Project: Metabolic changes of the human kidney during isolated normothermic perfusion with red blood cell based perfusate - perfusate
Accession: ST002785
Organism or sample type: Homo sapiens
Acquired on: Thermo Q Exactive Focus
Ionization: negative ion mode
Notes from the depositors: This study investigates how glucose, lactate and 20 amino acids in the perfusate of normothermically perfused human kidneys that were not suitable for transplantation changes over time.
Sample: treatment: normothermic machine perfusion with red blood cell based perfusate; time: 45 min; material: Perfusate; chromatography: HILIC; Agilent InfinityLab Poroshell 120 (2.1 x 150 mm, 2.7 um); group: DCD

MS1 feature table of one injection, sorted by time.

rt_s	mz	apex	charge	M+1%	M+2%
121	169.063	6.0e4	-	-	-
121	197.154	4.7e4	-	-	-
121	299.222	4.3e4	-	-	-
121	155.071	3.3e4	-	-	-
122	297.242	2.2e5	-	-	-
122	150.886	2.0e5	-	-	-
122	121.944	1.9e5	-	-	-
122	145.050	1.0e5	-	-	-
122	108.902	8.0e4	-	-	-
122	300.375	7.5e4	-	-	-
122	357.002	7.5e4	-	-	-
122	437.971	7.2e4	-	-	-
122	154.880	6.6e4	-	-	-
122	248.079	6.6e4	-	-	-
122	110.898	6.6e4	-	-	-
122	384.006	5.6e4	-	-	-
122	212.839	4.1e4	-	-	-
122	167.071	3.5e4	-	-	-
122	205.035	3.1e4	-	-	-
122	241.011	1.5e5	-	-	-
122	165.894	1.0e5	-	-	-
122	254.996	5.5e4	-	-	-
122	311.222	4.1e4	-	-	-
122	140.919	3.5e4	-	-	-
122	150.111	3.0e4	-	-	-
123	269.211	8.7e4	-	-	-
123	163.896	1.2e5	-	-	-
123	183.138	6.1e4	-	-	-
123	233.918	4.4e4	-	-	-
123	134.936	3.7e4	-	-	-
123	226.965	3.3e4	-	-	-
123	134.080	3.0e4	-	-	-
123	150.002	3.0e4	-	-	-
123	221.104	1.5e5	-	-	-
123	271.227	1.4e5	-	-	-
123	214.021	1.1e5	-	-	-
123	299.258	8.5e4	-	-	-
123	180.841	8.2e4	-	-	-
123	217.144	7.6e4	-	-	-
123	155.108	7.6e4	-	-	-
123	159.076	7.0e4	-	-	-
123	205.125	6.9e4	-	-	-
123	178.844	6.8e4	-	-	-
123	178.815	6.7e4	-	-	-
123	164.090	5.9e4	-	-	-
123	193.854	3.9e4	-	-	-
123	187.051	3.9e4	-	-	-
123	232.950	3.6e4	-	-	-
123	74.033	3.6e4	-	-	-
123	249.113	3.4e4	-	-	-
124	169.123	2.4e5	1	14	-
124	248.973	1.9e5	-	-	-
124	329.151	1.6e5	1	21	34
124	287.222	8.1e4	-	-	-
124	135.092	6.8e4	-	-	-
124	215.128	6.5e4	-	-	-
124	171.831	5.7e4	-	-	-
124	194.093	5.4e4	-	-	-
124	134.852	3.8e4	-	-	-
124	176.817	3.7e4	-	-	-
124	226.114	3.3e4	-	-	-
124	209.129	3.3e4	-	-	-
124	193.108	2.7e5	-	-	-
124	138.890	9.1e4	-	-	-
124	356.170	5.2e4	-	-	-
124	191.107	4.2e4	-	-	-
124	150.075	3.9e4	-	-	-
124	277.201	3.7e4	-	-	-
124	230.952	3.5e4	-	-	-
124	228.033	3.2e4	-	-	-
124	213.149	5.3e4	-	-	-
124	237.060	3.1e4	-	-	-
125	169.833	1.1e5	-	-	-
125	235.120	6.8e4	-	-	-
125	241.180	4.9e4	-	-	-
125	137.072	3.6e4	-	-	-
125	333.130	3.3e4	-	-	-
125	139.016	2.9e4	-	-	-
125	362.040	1.9e5	-	-	-
125	153.868	8.5e4	-	-	-
125	243.196	8.3e4	-	-	-
125	204.132	6.5e4	-	-	-
125	167.107	5.7e4	-	-	-
125	185.045	4.6e4	-	-	-
125	434.947	4.3e4	-	-	-
125	575.465	3.8e4	-	-	-
125	206.791	3.5e4	-	-	-
125	140.009	3.0e4	-	-	-
125	155.865	6.7e4	-	-	-
125	378.971	6.4e4	-	-	-
125	380.968	5.2e4	-	-	-
125	189.113	5.2e4	-	-	-
125	126.905	4.4e4	-	-	-
125	208.789	4.2e4	-	-	-
125	140.872	3.9e4	-	-	-
125	243.179	3.8e4	-	-	-
125	447.347	3.4e4	-	-	-
125	127.076	3.4e4	-	-	-
126	595.493	1.2e5	-	-	-
126	183.102	4.6e4	-	-	-
126	186.121	3.7e4	-	-	-
126	232.800	3.2e4	-	-	-
126	143.063	1.3e5	-	-	-
126	138.875	8.2e4	-	-	-
126	127.001	5.6e4	-	-	-
126	208.844	5.2e4	-	-	-
126	125.900	4.1e4	-	-	-
126	141.128	3.3e4	-	-	-
126	199.097	3.1e4	-	-	-
127	596.496	5.2e4	-	-	-
127	270.797	4.0e4	-	-	-
127	211.133	3.3e4	-	-	-
127	234.802	5.8e4	-	-	-
127	215.165	5.0e4	-	-	-
127	228.962	4.0e4	-	-	-
127	594.481	3.8e4	-	-	-
127	192.077	3.8e4	-	-	-
127	221.081	2.9e4	-	-	-
127	159.155	9.4e4	-	-	-
127	136.877	7.7e4	-	-	-
127	337.018	3.4e4	-	-	-
128	167.836	6.4e4	-	-	-
128	259.028	6.4e4	-	-	-
128	139.076	5.5e4	-	-	-
128	228.803	3.9e4	-	-	-
128	447.133	3.0e4	-	-	-
128	192.911	1.1e5	-	-	-
128	548.181	1.0e5	1	26	-
128	335.021	9.5e4	-	-	-
128	159.050	8.2e4	-	-	-
128	593.477	6.8e4	-	-	-
128	539.430	3.4e4	-	-	-
128	165.092	3.1e4	-	-	-
128	173.118	6.6e4	-	-	-
128	268.800	5.7e4	-	-	-
128	301.050	5.3e4	-	-	-
128	114.100	3.3e4	-	-	-
129	230.801	6.1e4	-	-	-
129	236.799	5.1e4	-	-	-
129	233.799	3.8e4	-	-	-
129	196.903	7.9e4	-	-	-
129	181.086	4.2e4	-	-	-
130	579.150	5.4e4	-	-	-
130	172.105	4.5e4	-	-	-
131	316.889	9.4e4	-	-	-
131	159.048	9.3e4	-	-	-
131	201.113	8.2e4	-	-	-
131	257.051	4.7e4	-	-	-
131	160.061	2.9e4	-	-	-
131	125.900	3.6e4	-	-	-
132	232.801	3.6e4	-	-	-
132	125.900	3.0e4	-	-	-
135	223.110	5.2e4	-	-	-
135	116.079	4.8e4	-	-	-
136	159.155	8.9e4	-	-	-
139	302.065	3.3e4	-	-	-
139	183.934	3.1e4	-	-	-
140	207.088	6.2e4	-	-	-
140	159.047	8.4e4	-	-	-
140	398.970	4.8e4	-	-	-
140	138.056	4.6e4	-	-	-
141	204.975	6.1e4	-	-	-
141	229.020	5.3e4	-	-	-
143	197.031	3.8e4	-	-	-
144	136.863	1.5e5	-	-	-
146	204.942	3.1e4	-	-	-
147	162.933	3.1e4	-	-	-
148	279.960	3.0e4	-	-	-
148	159.157	6.3e4	-	-	-
149	180.859	1.8e5	-	-	-
149	159.076	4.6e4	-	-	-
152	187.002	1.9e5	-	-	-
152	182.856	6.2e4	-	-	-
153	149.060	2.9e4	-	-	-
154	136.898	4.8e4	-	-	-
155	242.176	2.1e5	-	-	-
155	176.859	8.4e4	-	-	-
156	189.000	6.1e4	-	-	-
156	247.989	3.4e4	-	-	-
157	188.074	3.2e4	-	-	-
160	177.860	1.2e5	-	-	-
160	278.152	8.1e4	-	-	-
161	280.149	3.2e4	-	-	-
161	272.883	3.1e4	-	-	-
161	161.106	1.8e5	1	11	10
161	159.049	9.8e4	-	-	-
161	113.061	6.7e4	-	-	-
161	180.855	4.0e4	-	-	-
161	198.079	3.8e4	-	-	-
161	293.054	3.1e4	-	-	-
163	159.157	8.5e4	-	-	-
163	159.050	7.7e4	-	-	-
164	196.082	1.0e5	-	-	-
164	159.155	7.9e4	-	-	-
165	153.055	6.4e4	-	-	-
165	181.857	2.9e4	-	-	-
166	179.856	3.3e4	-	-	-
168	172.007	2.9e4	-	-	-
169	319.139	6.0e4	-	-	-
169	145.087	4.1e4	-	-	-
170	330.091	1.7e5	-	-	-
170	159.050	4.5e4	-	-	-
170	171.004	7.2e4	-	-	-
171	147.045	1.1e5	-	-	-
171	193.038	7.7e4	-	-	-
171	157.062	7.3e4	-	-	-
172	162.934	3.0e4	-	-	-
172	195.035	2.9e4	-	-	-
174	151.061	1.1e5	-	-	-
175	306.057	3.2e4	-	-	-
175	124.991	1.8e5	-	-	-
176	118.001	1.2e5	-	-	-
176	280.042	1.1e5	-	-	-
176	230.990	7.6e4	-	-	-
178	518.161	3.4e4	-	-	-
178	216.961	4.4e4	-	-	-
179	555.132	8.2e4	-	-	-
181	178.859	1.3e5	-	-	-
181	141.011	3.2e4	-	-	-
182	179.860	7.0e4	-	-	-
182	122.033	3.4e4	-	-	-
183	233.039	2.4e5	-	-	-
183	243.062	1.1e5	-	-	-
184	331.095	3.2e4	-	-	-
185	189.000	5.6e4	-	-	-
185	837.336	3.1e4	-	-	-
186	135.074	4.8e4	-	-	-
186	518.151	4.0e4	-	-	-
186	524.101	3.5e4	-	-	-
186	141.011	3.3e4	-	-	-
186	195.052	3.2e4	-	-	-
187	182.861	7.8e4	-	-	-
187	472.166	4.9e4	-	-	-
187	174.059	1.2e5	-	-	-
187	259.022	5.6e4	-	-	-
187	325.054	5.5e4	-	-	-
187	202.928	4.8e4	-	-	-
187	317.124	3.5e4	-	-	-
187	213.017	3.0e4	-	-	-
188	226.004	4.3e4	-	-	-
189	198.027	5.0e4	-	-	-
190	174.861	1.2e5	-	-	-
190	222.080	6.8e4	-	-	-
190	234.931	5.5e4	-	-	-
190	236.096	3.4e4	-	-	-
190	282.934	3.3e4	-	-	-
190	223.967	2.9e4	-	-	-
192	169.007	7.8e4	-	-	-
192	152.023	7.6e4	-	-	-
192	174.002	3.6e4	-	-	-
192	99.925	3.4e4	-	-	-
192	257.939	1.6e5	-	-	-
192	319.240	4.3e4	-	-	-
192	182.032	2.9e4	-	-	-
193	279.011	1.9e5	-	-	-
193	172.007	5.4e4	-	-	-
193	221.030	3.1e4	-	-	-
193	277.014	1.7e5	-	-	-
193	357.981	4.1e4	-	-	-
193	192.990	3.4e4	-	-	-
194	315.108	4.5e4	-	-	-
195	165.055	1.2e5	-	-	-
195	209.934	5.9e4	-	-	-
195	356.915	4.2e4	-	-	-
196	248.979	1.3e5	-	-	-
196	224.007	8.5e4	-	-	-
196	222.010	6.2e4	-	-	-
196	327.485	5.3e4	-	-	-
196	497.658	3.0e4	-	-	-
197	135.074	5.6e4	-	-	-
197	837.002	4.0e4	-	-	-
198	281.054	1.4e5	-	-	-
198	281.008	5.9e4	-	-	-
198	252.973	3.2e4	-	-	-
199	116.004	1.9e5	-	-	-
199	187.019	6.1e4	-	-	-
199	356.982	7.3e4	-	-	-
199	180.946	3.5e4	-	-	-
199	110.917	1.0e5	-	-	-
199	96.987	3.5e4	-	-	-
199	695.330	3.4e4	-	-	-
199	166.018	3.3e4	-	-	-
200	258.921	6.5e4	-	-	-
200	184.858	3.1e4	-	-	-
201	259.936	5.7e4	-	-	-
201	299.985	5.4e4	-	-	-
201	199.954	5.1e4	-	-	-
201	332.915	1.8e5	-	-	-
201	253.019	7.1e4	-	-	-
201	355.984	5.9e4	-	-	-
201	136.898	5.0e4	-	-	-
201	291.209	5.0e4	-	-	-
201	515.992	4.7e4	-	-	-
201	305.976	4.0e4	-	-	-
201	694.664	3.2e4	-	-	-
201	408.987	2.9e4	-	-	-
202	460.992	9.6e4	-	-	-
202	838.000	7.1e4	-	-	-
202	836.004	5.6e4	1	52	-
202	283.051	5.0e4	-	-	-
202	411.982	3.2e4	-	-	-
202	358.979	3.2e4	-	-	-
202	836.668	3.1e4	3	92	-
202	332.478	3.1e4	-	-	-
202	409.985	5.1e4	-	-	-
203	127.943	1.7e5	-	-	-
203	246.982	8.2e4	-	-	-
203	354.985	7.3e4	-	-	-
203	837.334	5.3e4	-	-	-
203	407.988	4.5e4	-	-	-
203	278.938	4.3e4	-	-	-
203	498.990	4.3e4	-	-	-
203	489.490	3.3e4	-	-	-
203	838.665	3.0e4	-	-	-
203	330.481	8.6e4	-	-	-
203	172.004	8.0e4	-	-	-
203	134.990	6.5e4	-	-	-
203	434.892	3.9e4	-	-	-
204	91.967	1.3e5	-	-	-
204	462.989	1.2e5	-	-	-
204	276.931	9.1e4	-	-	-
204	178.949	6.0e4	-	-	-
204	188.035	5.2e4	-	-	-
204	251.945	1.1e5	-	-	-
204	331.918	1.0e5	-	-	-
204	199.970	1.7e5	-	-	-
204	301.982	1.2e5	-	-	-
204	328.484	1.0e5	-	-	-
204	303.979	9.1e4	-	-	-
204	461.990	3.7e4	-	-	-
204	517.989	3.4e4	-	-	-
204	311.222	3.2e4	-	-	-
205	329.482	1.1e5	-	-	-
205	275.935	2.9e4	-	-	-
205	329.922	1.1e5	-	-	-
205	198.934	8.6e4	-	-	-
205	314.905	6.0e4	-	-	-
205	466.983	5.2e4	-	-	-
205	324.944	4.4e4	-	-	-
205	463.987	3.9e4	-	-	-
205	499.656	3.6e4	-	-	-
205	839.997	3.2e4	-	-	-
205	464.986	1.1e5	-	-	-
205	250.976	9.4e4	-	-	-
205	253.941	8.5e4	-	-	-
205	458.995	3.1e4	-	-	-
205	333.915	3.1e4	-	-	-
205	119.998	2.9e4	-	-	-
206	96.922	1.5e5	-	-	-
206	200.931	9.5e4	-	-	-
206	176.952	5.2e4	-	-	-
206	312.908	1.3e5	-	-	-
206	837.000	3.2e4	-	-	-
207	331.479	5.8e4	-	-	-
207	498.324	4.5e4	-	-	-
207	254.938	1.8e5	-	-	-
207	185.022	1.8e5	-	-	-
207	197.958	1.0e5	-	-	-
207	156.944	5.6e4	-	-	-
207	311.912	3.8e4	-	-	-
207	200.951	3.7e4	-	-	-
207	143.970	2.9e4	-	-	-
208	74.940	2.6e5	-	-	-
208	135.073	4.2e4	-	-	-
209	280.937	6.5e4	-	-	-
209	210.931	2.1e5	-	-	-
211	267.124	3.0e4	-	-	-
211	167.834	7.8e4	-	-	-
211	214.144	6.0e4	-	-	-
211	313.908	3.9e4	-	-	-
212	165.837	2.6e5	-	-	-
213	168.832	1.2e5	-	-	-
213	250.121	3.0e4	-	-	-
213	163.840	2.6e5	-	-	-
213	303.050	1.8e5	1	11	-
213	225.024	3.0e4	-	-	-
215	123.022	4.5e4	-	-	-
215	180.052	6.6e4	-	-	-
215	305.047	6.0e4	-	-	-
215	202.960	4.6e4	-	-	-
215	222.968	2.5e5	-	-	-
215	237.008	8.4e4	-	-	-
215	490.176	5.2e4	-	-	-
215	241.102	3.6e4	-	-	-
216	239.005	9.2e4	-	-	-
216	335.134	4.4e4	-	-	-
216	183.934	3.3e4	-	-	-
216	241.002	3.0e4	-	-	-
217	239.912	5.9e4	-	-	-
217	279.056	5.0e4	-	-	-
217	149.031	2.4e5	-	-	-
217	239.105	8.9e4	-	-	-
217	221.970	6.5e4	-	-	-
217	134.047	3.0e4	-	-	-
218	250.948	4.3e4	-	-	-
218	184.005	1.7e5	-	-	-
218	173.968	1.6e5	-	-	-
218	290.919	6.5e4	-	-	-
218	169.045	4.0e4	-	-	-
218	186.002	1.2e5	-	-	-
